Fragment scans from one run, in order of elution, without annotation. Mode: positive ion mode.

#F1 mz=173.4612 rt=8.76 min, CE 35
# Product m/z	Int.
173.4609	10000
147.3816	5674
147.3709	6533
147.3616	8970
147.3514	7842
147.3421	8179
108.9640	4651
103.9971	4434
103.7605	4814
63.2828	4805

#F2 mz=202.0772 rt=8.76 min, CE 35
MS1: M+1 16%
# Product m/z	Int.
202.0770	10000
177.0831	300
97.1125	342
80.0316	279

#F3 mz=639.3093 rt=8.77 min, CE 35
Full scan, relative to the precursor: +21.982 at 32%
# Product m/z	Int.
611.3693	2888
436.1817	10000
379.1606	4185
379.1057	2969
246.2153	2961
129.9430	2698
127.0863	2817

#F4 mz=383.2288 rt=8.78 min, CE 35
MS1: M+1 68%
# Product m/z	Int.
212.2468	3279
211.1427	4194
203.9986	3625
203.9178	3079
183.1482	6372
178.9881	3101
70.0647	10000

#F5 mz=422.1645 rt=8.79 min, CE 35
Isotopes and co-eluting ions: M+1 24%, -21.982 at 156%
# Product m/z	Int.
422.1641	10000
404.1534	1082
392.1535	899
353.6980	590
325.8737	556
294.8948	561
203.9135	476
175.8326	570
169.0023	559

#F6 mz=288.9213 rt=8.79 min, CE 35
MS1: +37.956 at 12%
# Product m/z	Int.
220.9338	3647
171.1371	8086
122.8678	2903
92.1072	2986
90.9763	10000
57.0697	6387

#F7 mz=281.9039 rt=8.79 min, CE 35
# Product m/z	Int.
276.9993	8208
150.1663	7700
141.1253	10000
90.9762	9922

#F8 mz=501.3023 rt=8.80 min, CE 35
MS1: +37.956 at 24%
# Product m/z	Int.
378.2347	8853
327.2010	10000
260.0210	8086
213.2109	7612
171.1491	8140
160.9351	8223
118.8601	8579
117.1293	9189
75.9407	9253
72.0804	9443

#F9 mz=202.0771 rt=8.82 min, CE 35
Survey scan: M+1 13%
# Product m/z	Int.
202.0770	10000
147.0852	343
102.0907	431
102.0316	359
65.9261	346

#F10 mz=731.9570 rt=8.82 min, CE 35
# Product m/z	Int.
626.3334	3005
620.7216	2949
607.4680	2966
479.5845	2795
382.4504	2866
281.8673	2861
146.9261	3184
133.0863	10000
89.0599	9897
87.0443	2803

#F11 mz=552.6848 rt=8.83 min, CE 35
# Product m/z	Int.
236.1141	2747
133.0851	3130
89.0592	10000

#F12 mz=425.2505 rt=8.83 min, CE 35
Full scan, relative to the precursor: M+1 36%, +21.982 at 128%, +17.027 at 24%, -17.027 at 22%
# Product m/z	Int.
425.2518	9058
296.2587	4951
226.1177	8384
220.9338	8760
179.9270	6118
126.0338	4307
90.9762	8096
70.0648	10000

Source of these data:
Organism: Homo sapiens
Mass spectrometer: Obitrap ID-X Tribrid
Study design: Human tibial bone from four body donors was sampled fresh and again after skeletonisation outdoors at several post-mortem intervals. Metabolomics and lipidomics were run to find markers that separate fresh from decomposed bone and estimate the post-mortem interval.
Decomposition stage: Fresh
Method: HILIC, positive ESI, metabolomics
Material: tibial bone
Clinical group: deceased body donor
Time: 2-10 days (fresh, pre-placement)
Study: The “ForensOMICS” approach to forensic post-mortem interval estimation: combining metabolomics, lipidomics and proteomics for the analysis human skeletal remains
